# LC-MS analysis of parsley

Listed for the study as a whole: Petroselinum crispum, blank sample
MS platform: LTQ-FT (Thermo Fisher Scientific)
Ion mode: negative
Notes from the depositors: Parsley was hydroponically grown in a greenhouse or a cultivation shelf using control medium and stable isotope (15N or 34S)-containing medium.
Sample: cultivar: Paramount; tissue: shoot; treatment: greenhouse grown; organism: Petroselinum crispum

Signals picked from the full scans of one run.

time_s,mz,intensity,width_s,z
2608,783.235,2.0e4,23,-
2608,1097.393,1.8e4,14,1
2610,905.309,9.3e4,12,1
2610,1085.388,8.7e4,12,1
2610,463.183,7.8e4,12,1
2610,1093.435,7.7e4,12,1
2610,975.300,6.4e4,14,1
2610,1179.363,6.0e4,12,1
2610,889.371,6.0e4,14,1
2610,341.125,4.2e4,16,1
2610,1069.451,2.9e4,12,1
2610,753.225,2.7e4,16,1
2610,957.288,2.1e4,14,1
2612,913.372,2.3e4,14,1
2612,771.235,1.9e4,14,-
2612,736.680,1.9e4,38,-
2612,480.443,1.8e4,23,-
2614,977.257,6.4e4,13,1
2614,433.208,3.5e4,17,-
2614,581.599,2.6e4,17,-
2614,526.206,2.4e4,35,-
2614,349.187,1.8e4,19,-
2616,989.330,4.5e4,13,1
2616,1059.320,4.3e4,15,1
2616,711.178,4.0e4,15,1
2616,855.257,3.9e4,11,1
2616,443.193,3.3e4,15,-
2616,837.246,2.8e4,15,1
2616,973.393,2.8e4,15,1
2616,736.285,1.9e4,11,-
2616,335.171,1.9e4,21,-
2616,535.313,1.8e4,45,-
2616,526.187,1.7e4,25,-
2618,693.233,7.0e4,13,1
2618,863.320,2.3e4,15,1
2618,581.188,2.3e4,19,1
2618,584.163,1.9e4,15,-
2620,619.188,8.6e4,15,1
2620,355.086,5.2e4,21,1
2620,651.267,3.9e4,17,1
2620,413.146,2.6e4,21,1
2620,649.235,1.9e4,21,1
2620,485.224,1.9e4,15,-
2620,856.363,1.8e4,17,1
2623,521.203,9.8e4,15,1
2623,839.335,9.8e4,13,1
2623,931.346,4.4e4,19,1
2623,991.345,2.8e4,13,1
2623,1089.331,2.8e4,13,1
2623,469.127,2.2e4,15,1
2625,465.271,9.8e4,13,1
2625,639.157,7.6e4,15,1
2625,825.228,5.0e4,17,1
2625,901.299,4.3e4,15,1
2625,935.414,4.0e4,13,1
2625,593.152,1.9e4,15,-
2629,1017.439,2.8e4,15,1
2629,581.609,1.8e4,17,-
2631,887.319,3.8e4,13,1
2631,581.318,2.9e4,40,1
2633,373.187,3.4e4,15,1
2633,417.177,3.3e4,36,1
2633,1165.327,2.0e4,11,1
2636,695.349,9.0e4,22,1
2636,647.219,4.3e4,15,1
2638,923.304,6.7e4,13,1
2638,665.302,4.9e4,15,1
2638,593.209,4.3e4,20,1
2638,893.293,3.6e4,13,1
2638,711.344,2.4e4,24,1
2640,567.266,6.0e4,13,1
2640,727.303,5.3e4,15,1
2640,631.261,2.5e4,22,1
2640,521.261,1.8e4,13,-
2642,547.131,3.3e4,22,1
2642,461.240,2.2e4,16,-
2642,725.268,2.0e4,18,1
2642,465.235,1.9e4,18,1
2642,625.308,1.9e4,33,-
2644,320.151,8.0e4,20,1
2644,787.209,6.8e4,16,1
2644,569.224,6.2e4,16,1
2644,523.219,4.6e4,13,-
2644,581.583,2.0e4,23,-
2644,537.219,1.9e4,25,1
2647,519.172,4.5e4,16,1
2647,545.225,3.5e4,16,1
2647,551.235,1.9e4,67,-
2649,311.099,6.1e4,14,-
2649,595.225,5.9e4,38,-
2649,619.261,2.7e4,20,1
2649,1121.429,2.6e4,12,1
2649,564.230,2.2e4,14,-
2651,917.403,9.3e4,12,1
2651,526.214,2.1e4,29,-
2651,575.199,2.0e4,18,1
2654,697.365,9.0e4,20,1
2654,371.172,5.7e4,18,1
2654,999.408,4.6e4,11,1
2654,681.225,2.9e4,14,-
2654,831.330,2.2e4,16,1
2654,526.222,1.9e4,14,-
2654,621.241,1.8e4,14,-
2654,647.293,1.7e4,18,1
2656,771.271,6.9e4,16,1
2656,415.161,4.6e4,20,1
2656,535.183,3.9e4,18,1
2656,853.278,2.6e4,14,1
2656,729.392,2.1e4,27,1
2656,650.026,2.0e4,27,-
2656,533.188,1.9e4,20,-
2656,913.336,1.8e4,16,1
2658,361.151,3.3e4,20,1
2658,875.298,2.6e4,13,1
2658,343.068,2.5e4,9,-
2658,717.261,2.2e4,18,1
2658,269.103,2.1e4,20,-
2658,819.330,1.8e4,20,1
2660,711.214,8.3e4,15,1
2660,591.172,4.8e4,34,1
2660,715.376,4.2e4,13,1
2660,355.104,2.8e4,20,-
2662,857.403,6.2e4,33,1
2662,821.381,5.4e4,13,1
2662,809.346,2.5e4,13,1
2662,657.204,2.2e4,13,1
2662,881.438,1.7e4,13,1
2664,935.246,5.9e4,13,1
2664,433.114,4.8e4,15,1
2664,699.179,4.2e4,15,1
2664,631.188,3.2e4,17,1
2664,295.083,2.0e4,22,-
2664,373.151,1.8e4,17,-
2667,343.069,3.9e4,16,1
2667,583.334,3.3e4,29,1
2667,581.609,2.3e4,53,-
2669,741.261,5.2e4,13,1
2669,299.079,4.4e4,20,1
2669,633.240,3.8e4,18,1
2669,417.213,3.6e4,15,1
2669,685.271,2.1e4,27,1
2671,729.226,7.4e4,11,1
2671,665.136,6.0e4,20,1
2671,755.183,5.0e4,13,1
2671,467.120,3.5e4,16,-
2671,673.236,2.8e4,13,1
2671,485.167,2.2e4,16,-
2671,801.319,2.1e4,16,1
2673,375.166,9.4e4,16,1
2673,817.314,3.5e4,12,1
2673,621.146,2.6e4,20,1
2673,857.200,2.5e4,36,1
2673,1069.305,2.1e4,29,1
2673,619.224,2.0e4,14,-
2673,635.126,1.9e4,18,1
2673,761.324,1.9e4,12,1
2676,761.266,5.0e4,31,1
2676,733.274,5.0e4,14,1
2676,1017.440,4.4e4,22,1
2676,591.266,3.4e4,23,-
2676,725.268,2.4e4,18,1
2676,777.318,2.0e4,16,1
2678,547.167,3.2e4,14,1
2678,373.187,2.8e4,7,-
2678,619.261,2.2e4,18,1
2678,781.219,2.2e4,18,1
2678,577.287,1.9e4,14,-
2678,650.034,1.8e4,47,-
2678,395.193,1.8e4,16,-
2680,771.198,8.0e4,14,1
2680,725.193,7.2e4,18,1
2680,709.273,6.0e4,21,1
2680,945.418,5.6e4,52,1
2680,803.334,3.3e4,14,1
2680,787.360,3.2e4,23,1
2680,511.240,2.6e4,18,1
2683,1063.258,2.2e4,18,1
2683,923.247,1.8e4,14,1
2685,1019.455,8.2e4,21,1
2685,547.204,4.0e4,18,1
2685,783.366,3.0e4,16,1
2685,471.151,2.7e4,18,1
2685,765.301,2.7e4,14,1
2685,463.089,2.6e4,20,1
2685,609.220,2.2e4,27,1
2685,447.094,1.9e4,16,-
2685,975.429,1.8e4,16,1
2687,651.267,4.4e4,16,1
2687,419.193,3.9e4,24,1
2687,651.157,2.3e4,20,1
2687,663.287,1.8e4,25,1
2689,383.135,7.6e4,13,1
2689,417.177,6.3e4,35,1
2689,835.360,6.1e4,15,1
2689,587.199,3.7e4,17,1
2689,1093.363,3.5e4,13,1
2689,855.387,2.3e4,15,1
2689,771.402,1.8e4,16,1
2689,1351.364,1.8e4,11,1
2692,631.225,5.2e4,17,1
